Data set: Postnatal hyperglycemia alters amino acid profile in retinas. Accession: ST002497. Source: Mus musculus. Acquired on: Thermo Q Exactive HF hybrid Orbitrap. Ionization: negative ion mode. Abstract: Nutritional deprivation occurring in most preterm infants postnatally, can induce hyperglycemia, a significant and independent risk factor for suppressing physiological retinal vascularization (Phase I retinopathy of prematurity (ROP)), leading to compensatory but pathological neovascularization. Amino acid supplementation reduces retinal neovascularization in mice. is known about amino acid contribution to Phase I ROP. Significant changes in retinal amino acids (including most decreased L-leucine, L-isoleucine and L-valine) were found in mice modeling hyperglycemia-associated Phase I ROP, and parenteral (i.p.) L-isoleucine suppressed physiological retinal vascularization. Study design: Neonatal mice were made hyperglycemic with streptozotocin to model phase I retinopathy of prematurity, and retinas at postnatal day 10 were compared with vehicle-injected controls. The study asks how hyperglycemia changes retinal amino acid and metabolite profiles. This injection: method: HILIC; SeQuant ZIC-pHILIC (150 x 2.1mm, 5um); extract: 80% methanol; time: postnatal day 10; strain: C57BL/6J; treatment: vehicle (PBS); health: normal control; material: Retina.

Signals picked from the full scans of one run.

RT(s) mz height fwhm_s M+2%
806 279.566 5.7e4 14 -
806 482.102 4.9e4 19 -
806 396.992 4.0e4 19 -
806 372.051 4.0e4 7 -
806 565.291 3.5e4 13 -
806 500.972 2.9e4 15 -
806 364.958 2.7e4 15 -
806 226.996 2.4e4 13 -
806 94.996 2.3e4 14 -
806 91.039 2.0e4 16 -
806 174.937 1.9e4 22 -
806 125.023 1.9e4 17 -
807 304.991 1.2e5 18 -
807 314.019 1.1e5 15 -
807 263.038 7.7e4 15 -
807 423.022 7.0e4 12 -
807 346.948 6.7e4 17 -
807 364.065 4.9e4 12 -
807 320.075 2.7e4 12 -
807 312.977 2.6e4 14 -
807 98.955 2.5e4 38 -
807 706.989 2.3e4 12 -
807 418.974 2.2e4 22 -
807 422.026 1.8e4 12 -
807 222.868 1.8e4 18 -
808 415.036 8.2e4 14 -
808 80.964 5.3e4 57 -
808 272.924 4.8e4 30 -
808 390.955 4.8e4 14 -
808 260.125 2.1e4 14 -
808 219.048 1.6e4 14 -
810 299.015 1.5e5 16 -
810 394.067 1.3e5 9 -
810 201.037 1.1e5 15 -
810 272.000 9.6e4 14 -
810 359.119 6.9e4 11 -
810 355.010 5.2e4 17 -
810 319.037 4.0e4 14 -
810 369.977 3.8e4 11 -
810 320.997 2.8e4 17 -
810 285.019 2.8e4 14 -
810 397.079 2.6e4 15 -
810 255.912 2.4e4 31 -
810 367.105 2.2e4 12 -
810 234.913 2.0e4 29 -
810 175.946 1.9e4 51 -
810 425.038 1.8e4 19 -
810 228.996 1.7e4 15 -
811 135.000 6.8e4 14 -
811 314.880 5.1e4 32 -
811 179.011 3.7e4 18 -
811 170.996 3.3e4 38 -
811 206.959 2.5e4 19 -
811 181.013 2.2e4 17 -
811 270.986 2.0e4 29 -
811 283.029 1.8e4 15 -
811 235.013 1.7e4 18 -
812 106.040 6.2e4 7 -
812 404.014 5.7e4 11 -
812 96.951 5.3e4 17 -
812 415.076 3.5e4 12 -
814 481.050 8.7e4 14 -
814 317.099 6.5e4 12 -
814 182.996 5.1e4 15 -
814 293.969 2.0e4 14 -
815 152.001 1.0e5 12 -
815 403.147 7.5e4 11 -
815 252.924 5.8e4 22 -
815 105.018 2.7e4 38 -
817 460.028 1.3e5 15 -
817 482.010 4.2e4 14 -
817 536.069 3.9e4 14 -
817 135.058 2.9e4 11 -
817 387.092 2.8e4 11 -
817 363.048 2.6e4 14 -
817 579.987 2.3e4 14 -
817 192.022 2.2e4 36 -
817 393.008 1.9e4 15 -
817 282.962 1.6e4 13 -
818 180.521 1.4e5 15 -
818 384.033 5.1e4 15 -
818 96.985 5.0e4 8 -
818 558.005 1.9e4 14 -
818 133.041 1.8e4 10 -
818 254.034 1.6e4 11 -
821 332.110 4.8e4 13 -
821 356.999 3.7e4 17 -
821 262.963 1.9e4 13 -
822 500.083 4.8e4 11 -
822 309.506 2.6e4 14 -
822 175.035 2.0e4 13 -
822 91.005 1.7e4 32 -
824 742.069 4.4e4 16 -
824 151.538 2.3e4 7 -
825 254.991 3.1e4 16 -
828 96.985 4.2e4 18 -
828 302.986 4.1e4 14 -
828 226.035 2.3e4 15 -
828 91.039 2.2e4 18 -
828 521.019 2.0e4 14 -
828 445.024 1.9e4 13 -
829 128.034 1.4e5 19 -
829 325.065 1.2e5 13 -
829 461.027 9.8e4 17 -
829 495.111 7.5e4 15 -
829 302.010 5.5e4 13 -
829 443.016 4.9e4 15 -
829 511.105 4.9e4 14 -
829 423.042 4.6e4 13 -
829 96.008 4.5e4 15 -
829 395.047 4.2e4 15 -
829 513.121 3.8e4 14 -
829 459.066 3.8e4 10 -
829 563.113 3.3e4 13 -
829 98.966 2.7e4 48 -
829 275.170 2.6e4 16 -
829 479.038 2.0e4 11 -
829 347.047 1.7e4 17 -
829 545.103 1.7e4 15 -
829 403.008 1.6e4 9 -
831 130.032 9.7e4 13 -
831 489.076 9.1e4 19 -
831 318.094 3.1e4 17 -
831 92.024 3.1e4 75 -
831 200.056 2.7e4 13 -
831 137.541 2.0e4 14 -
831 350.103 1.8e4 18 -
832 241.011 7.9e4 14 -
832 106.040 7.2e4 5 -
832 579.179 3.5e4 11 -
832 94.962 2.3e4 14 -
832 107.035 2.0e4 11 -
832 199.968 1.9e4 22 -
834 297.070 1.0e5 15 -
834 115.045 2.6e4 13 -
834 304.061 2.4e4 15 -
834 257.078 2.1e4 14 -
834 276.085 1.9e4 12 -
834 154.974 1.8e4 15 -
834 417.029 1.6e4 19 -
834 168.520 1.5e4 11 -
835 429.087 1.6e5 16 8
835 523.058 1.1e5 18 10
835 212.036 6.0e4 12 -
835 93.018 4.5e4 47 -
835 380.015 1.9e4 27 -
835 91.038 1.6e4 22 -
838 332.021 1.2e5 16 -
838 447.062 7.2e4 18 11
838 152.985 2.8e4 16 -
839 402.011 8.3e4 19 -
839 545.040 3.8e4 18 -
839 349.054 1.6e4 15 -
840 80.964 5.3e4 18 -
840 368.059 2.0e4 13 -
840 469.044 1.7e4 15 -
841 241.059 9.9e4 40 -
841 261.073 6.1e4 15 -
841 665.215 2.6e4 19 -
841 94.963 2.3e4 15 -
841 91.005 1.7e4 29 -
843 94.997 1.7e4 8 -
843 236.987 1.7e4 68 -
844 118.997 9.6e4 16 -
844 294.029 6.9e4 16 7
844 149.008 6.3e4 16 -
844 387.045 5.3e4 11 -
844 235.045 1.9e4 18 -
844 382.093 1.9e4 12 -
844 250.039 1.6e4 15 -
846 271.057 8.4e4 11 -
846 336.887 3.1e4 18 -
846 282.029 3.0e4 19 -
846 196.928 3.0e4 11 -
846 356.387 2.8e4 14 -
847 304.079 5.2e4 12 -
847 314.905 4.0e4 21 -
847 229.046 1.8e4 14 -
848 247.057 1.0e5 12 -
848 252.924 6.2e4 18 -
848 238.910 4.5e4 21 -
848 288.084 3.3e4 19 -
848 184.967 2.7e4 30 -
848 220.899 1.8e4 19 -
848 236.921 1.6e4 18 -
850 224.915 4.6e4 22 -
850 260.892 3.3e4 21 -
850 162.959 2.9e4 24 -
850 166.956 2.1e4 29 -
850 356.999 2.0e4 14 -
850 536.085 1.8e4 15 -
850 330.901 1.6e4 14 -
850 203.834 1.6e4 40 -
850 276.895 1.5e4 21 -
852 158.943 1.1e5 23 -
852 196.928 3.5e4 12 -
852 122.966 2.5e4 41 -
852 152.926 2.0e4 30 -
852 156.942 1.8e4 30 -
854 93.018 3.6e4 7 -
854 96.951 2.4e4 18 -
854 188.938 2.1e4 23 -
854 337.000 2.0e4 11 -
854 281.004 1.8e4 11 -
854 338.066 1.8e4 15 -
855 195.007 1.9e4 12 -
855 194.905 1.9e4 25 -
855 232.009 1.6e4 38 -
855 192.919 1.6e4 22 -
857 172.957 1.1e5 25 -
857 168.980 8.4e4 14 -
857 175.024 5.9e4 41 -
857 106.040 3.6e4 19 -
857 235.953 3.4e4 14 -
857 94.996 2.5e4 7 -
857 218.012 1.8e4 14 -
857 91.039 1.7e4 19 -
857 154.946 1.6e4 26 -
858 240.030 5.8e4 13 -
858 132.029 4.4e4 33 -
858 270.925 2.8e4 16 -
858 132.867 1.6e4 47 -
860 254.015 5.4e4 18 -
860 353.004 4.5e4 13 -
861 318.094 2.6e4 14 -
861 94.963 2.5e4 30 -
861 298.046 1.9e4 21 -
864 244.952 3.0e4 16 -
864 368.077 2.5e4 15 -
864 174.040 1.8e4 42 -
865 205.035 1.1e5 16 -
865 165.039 1.0e5 43 -
866 98.966 2.7e4 34 -
868 135.030 1.8e4 27 -
868 91.038 1.7e4 15 -
869 246.061 1.4e5 12 -
869 260.125 2.8e4 15 -
869 228.051 1.8e4 11 -
870 254.981 9.6e4 16 5
870 588.075 9.1e4 14 6
870 306.066 8.0e4 15 -
870 714.245 5.5e4 14 9
870 397.038 3.9e4 16 -
870 293.534 2.5e4 16 -
870 203.043 1.8e4 12 -
870 329.028 1.6e4 14 -
870 91.005 1.6e4 15 -
872 633.127 8.4e4 15 -
872 93.018 4.2e4 8 -
872 229.046 3.5e4 13 -
875 281.015 5.2e4 17 -
875 210.972 4.0e4 15 -
875 304.078 2.3e4 12 -
875 482.961 2.0e4 20 -
875 248.060 1.8e4 15 -
876 262.953 3.3e4 34 -
877 288.949 4.2e4 15 -
877 313.004 3.1e4 26 -
877 186.964 2.7e4 12 -
877 274.141 2.5e4 15 -
877 94.996 2.2e4 26 -
877 351.057 2.0e4 8 -
877 105.018 1.8e4 13 -
878 96.976 1.2e5 11 -
878 80.964 5.0e4 46 -
878 103.002 4.6e4 12 -
878 93.018 4.0e4 8 -
878 709.112 3.6e4 18 -
878 273.002 2.3e4 13 -
878 223.009 2.0e4 11 -
878 275.017 1.6e4 13 -
880 270.925 1.3e5 7 -
880 298.027 6.8e4 13 -
880 264.942 6.1e4 7 -
880 252.914 4.6e4 8 -
880 238.900 2.2e4 15 -
880 348.902 1.8e4 5 -
880 224.906 1.8e4 8 -
881 288.987 1.0e5 8 -
881 272.914 3.9e4 9 -
881 306.997 3.0e4 8 -
881 282.953 2.7e4 8 -
881 370.969 1.8e4 8 -
882 320.977 5.4e4 11 -
882 254.903 3.7e4 25 -
882 286.971 2.3e4 11 -
882 175.936 1.8e4 24 -
884 194.876 8.5e4 11 -
884 118.917 3.9e4 45 -
885 292.895 3.9e4 5 -
885 220.504 1.9e4 17 -
886 96.976 1.5e5 6 -
886 194.974 8.8e4 17 -
886 198.926 3.3e4 16 -
886 276.558 2.3e4 10 -
886 136.939 2.2e4 24 -
886 272.904 1.8e4 16 -
886 120.937 1.6e4 24 -
888 554.123 4.2e4 23 -
888 493.962 1.7e4 8 -
888 412.853 1.6e4 14 -
888 180.521 1.6e4 21 -
889 434.826 6.6e4 14 -
889 79.956 4.9e4 11 -
889 539.985 3.5e4 14 -
889 330.842 3.2e4 14 -
889 433.983 3.0e4 13 -
889 172.967 2.5e4 13 -
889 222.862 2.4e4 12 -
889 270.976 2.2e4 11 -
889 178.912 2.0e4 16 -
889 197.922 1.6e4 14 -
890 254.894 1.0e5 16 -
890 292.895 6.9e4 8 -
890 198.918 3.7e4 14 -
890 136.951 2.6e4 16 -
890 576.757 2.1e4 13 -
890 94.963 2.0e4 30 -
890 98.937 1.6e4 14 -
891 138.969 1.6e5 20 -
891 218.904 8.2e4 18 -
891 276.842 5.7e4 13 -
891 412.844 4.4e4 13 -
891 180.942 4.3e4 24 -
891 167.503 3.9e4 12 -
891 236.883 3.0e4 11 -
891 290.967 2.3e4 14 -
891 217.908 1.8e4 14 -
893 109.040 6.4e4 16 -
893 145.051 3.8e4 10 -
893 179.882 3.7e4 18 -
893 316.872 3.6e4 13 -
893 152.916 3.2e4 24 -
893 91.029 2.8e4 13 -
893 134.035 2.2e4 9 -
893 121.051 2.1e4 35 -
893 135.030 1.9e4 7 -
893 120.056 1.8e4 20 -
893 133.051 1.8e4 10 -
893 218.913 1.7e4 21 -
893 176.932 1.6e4 22 -
893 185.154 1.6e4 106 -
893 261.835 1.6e4 14 -
893 436.822 1.6e4 13 -
894 131.035 3.8e4 9 -
894 132.056 3.3e4 17 -
894 338.854 3.0e4 16 -
894 260.839 2.7e4 16 -
894 173.049 2.7e4 17 -
894 136.050 2.4e4 12 -
894 122.035 2.2e4 12 -
894 110.035 2.0e4 18 -
894 148.050 2.0e4 13 -
894 98.965 2.0e4 5 -
894 186.078 1.8e4 25 -
894 197.884 1.7e4 15 -
895 456.808 7.9e4 16 -
895 93.018 3.9e4 20 -
895 175.012 3.2e4 16 -
895 96.907 2.9e4 13 -
895 97.011 2.5e4 8 -
895 286.971 2.5e4 9 -
895 434.835 2.3e4 12 -
897 238.891 6.7e4 21 -
897 143.914 4.8e4 27 -
897 272.914 4.8e4 9 -
897 92.024 3.6e4 20 -
897 232.883 2.6e4 18 -
897 358.841 2.0e4 11 -
898 96.942 9.7e4 7 -
898 336.868 4.5e4 9 -
898 314.886 1.6e4 23 -
899 216.918 1.1e5 16 -
899 293.997 7.4e4 19 -
899 196.894 5.2e4 11 -
899 353.899 3.9e4 8 -
899 214.968 3.7e4 13 -
899 260.873 3.2e4 11 -
899 360.024 2.2e4 8 -
899 114.933 2.2e4 24 -
899 99.925 1.6e4 32 -
899 456.818 1.5e4 7 -
901 158.933 1.1e5 13 -
901 87.008 5.6e4 8 -
901 238.900 5.3e4 26 -
901 117.927 4.0e4 32 -
901 224.906 3.3e4 113 -
901 371.974 3.2e4 9 -
901 98.966 2.7e4 40 -
901 314.895 1.5e4 23 -
902 372.971 1.2e5 9 8
902 290.945 5.1e4 11 -
902 338.988 3.0e4 78 -
902 184.954 2.7e4 12 -
902 336.877 1.6e4 12 -
902 96.986 1.6e4 5 -
903 107.035 1.4e5 28 -
903 310.969 5.2e4 14 -
903 92.024 4.1e4 91 -
903 262.056 3.9e4 17 -
